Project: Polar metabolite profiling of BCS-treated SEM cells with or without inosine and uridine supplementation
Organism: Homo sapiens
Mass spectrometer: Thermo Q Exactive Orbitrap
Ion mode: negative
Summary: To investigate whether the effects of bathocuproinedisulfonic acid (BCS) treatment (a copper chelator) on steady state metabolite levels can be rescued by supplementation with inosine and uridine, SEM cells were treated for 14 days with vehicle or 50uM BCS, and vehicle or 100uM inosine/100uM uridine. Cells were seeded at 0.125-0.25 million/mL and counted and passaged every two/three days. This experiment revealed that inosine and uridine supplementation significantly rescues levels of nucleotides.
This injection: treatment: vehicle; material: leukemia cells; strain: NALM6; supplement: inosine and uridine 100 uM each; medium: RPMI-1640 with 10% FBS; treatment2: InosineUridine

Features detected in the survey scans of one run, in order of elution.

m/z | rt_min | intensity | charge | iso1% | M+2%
426.031 | 10.61 | 4.1e5 | - | - | -
275.041 | 10.61 | 3.0e5 | - | - | -
310.988 | 10.61 | 2.8e5 | - | - | -
319.012 | 10.61 | 2.3e5 | - | - | -
246.990 | 10.61 | 2.3e5 | - | - | -
154.976 | 10.61 | 2.1e5 | - | - | -
238.979 | 10.61 | 1.8e5 | - | - | -
201.041 | 10.61 | 1.4e5 | - | - | -
453.993 | 10.61 | 1.1e5 | - | - | -
162.021 | 10.61 | 9.3e4 | - | - | -
336.327 | 10.61 | 9.2e4 | - | - | -
124.042 | 10.61 | 8.7e4 | - | - | -
291.036 | 10.61 | 8.6e4 | - | - | -
172.987 | 10.61 | 7.4e4 | - | - | -
235.046 | 10.63 | 7.7e5 | 1 | 10 | -
263.021 | 10.63 | 3.5e5 | - | - | -
149.010 | 10.63 | 3.1e5 | - | - | -
402.011 | 10.63 | 2.2e5 | - | - | -
517.996 | 10.63 | 1.3e5 | - | - | -
135.049 | 10.63 | 1.2e5 | - | - | -
82.030 | 10.63 | 1.2e5 | - | - | -
500.999 | 10.63 | 9.1e4 | - | - | -
90.028 | 10.63 | 6.6e4 | - | - | -
105.509 | 10.63 | 6.2e4 | - | - | -
94.030 | 10.63 | 5.8e4 | - | - | -
128.037 | 10.65 | 1.7e6 | - | - | -
75.009 | 10.65 | 1.4e6 | - | - | -
367.052 | 10.65 | 3.6e5 | - | - | -
291.017 | 10.65 | 3.5e5 | - | - | -
558.113 | 10.65 | 1.5e5 | - | - | -
493.064 | 10.65 | 1.4e5 | - | - | -
295.031 | 10.65 | 1.3e5 | - | - | -
400.994 | 10.65 | 1.1e5 | - | - | -
488.050 | 10.65 | 8.2e4 | - | - | -
112.042 | 10.65 | 7.0e4 | - | - | -
395.064 | 10.65 | 6.6e4 | - | - | -
294.179 | 10.65 | 6.3e4 | - | - | -
440.085 | 10.67 | 1.4e5 | - | - | -
389.017 | 10.67 | 1.2e5 | - | - | -
540.089 | 10.67 | 8.9e4 | - | - | -
166.999 | 10.67 | 8.8e4 | - | - | -
87.009 | 10.69 | 9.1e5 | - | - | -
451.073 | 10.69 | 2.4e5 | - | - | -
148.995 | 10.69 | 1.6e5 | - | - | -
297.153 | 10.69 | 1.3e5 | - | - | -
139.005 | 10.69 | 1.3e5 | - | - | -
144.032 | 10.69 | 1.2e5 | - | - | -
422.073 | 10.69 | 1.1e5 | - | - | -
537.054 | 10.69 | 1.1e5 | - | - | -
263.944 | 10.69 | 8.0e4 | - | - | -
365.053 | 10.69 | 7.5e4 | - | - | -
94.993 | 10.69 | 6.6e4 | - | - | -
261.948 | 10.71 | 5.9e5 | - | - | -
185.010 | 10.71 | 1.6e5 | - | - | -
262.025 | 10.71 | 1.2e5 | - | - | -
479.084 | 10.71 | 8.6e4 | - | - | -
404.028 | 10.73 | 2.5e5 | - | - | -
231.051 | 10.73 | 1.2e5 | - | - | -
465.069 | 10.73 | 1.2e5 | - | - | -
403.031 | 10.73 | 9.3e4 | - | - | -
395.083 | 10.73 | 8.2e4 | - | - | -
407.013 | 10.73 | 8.0e4 | - | - | -
130.089 | 10.73 | 8.0e4 | - | - | -
134.026 | 10.73 | 6.8e4 | - | - | -
334.046 | 10.75 | 1.6e6 | - | - | -
265.056 | 10.75 | 3.5e5 | - | - | -
239.004 | 10.75 | 3.1e5 | - | - | -
525.053 | 10.75 | 2.2e5 | - | - | -
175.017 | 10.75 | 1.3e5 | - | - | -
249.062 | 10.75 | 1.1e5 | - | - | -
491.048 | 10.75 | 1.0e5 | - | - | -
119.036 | 10.75 | 8.9e4 | - | - | -
578.960 | 10.77 | 5.9e5 | 1 | 27 | -
135.074 | 10.77 | 3.1e5 | - | - | -
427.073 | 10.77 | 2.0e5 | - | - | -
295.885 | 10.77 | 1.9e5 | - | - | -
291.053 | 10.77 | 1.3e5 | - | - | -
313.020 | 10.77 | 1.2e5 | - | - | -
161.037 | 10.77 | 1.1e5 | - | - | -
340.204 | 10.77 | 1.0e5 | - | - | -
509.059 | 10.77 | 1.0e5 | - | - | -
241.036 | 10.77 | 9.5e4 | - | - | -
465.032 | 10.77 | 9.2e4 | - | - | -
317.052 | 10.77 | 7.4e4 | - | - | -
524.057 | 10.77 | 6.9e4 | - | - | -
439.072 | 10.77 | 5.5e4 | - | - | -
127.005 | 10.79 | 1.4e6 | - | - | -
541.085 | 10.79 | 3.1e5 | - | - | -
128.000 | 10.79 | 2.2e5 | - | - | -
395.027 | 10.79 | 2.1e5 | - | - | -
410.960 | 10.79 | 1.1e5 | - | - | -
481.064 | 10.79 | 9.3e4 | - | - | -
230.000 | 10.79 | 8.5e4 | - | - | -
523.074 | 10.81 | 3.7e5 | - | - | -
261.966 | 10.81 | 3.6e5 | - | - | -
258.985 | 10.81 | 2.7e5 | - | - | -
396.970 | 10.81 | 2.5e5 | - | - | -
343.031 | 10.81 | 2.4e5 | - | - | -
477.069 | 10.81 | 2.3e5 | - | - | -
276.987 | 10.81 | 1.7e5 | - | - | -
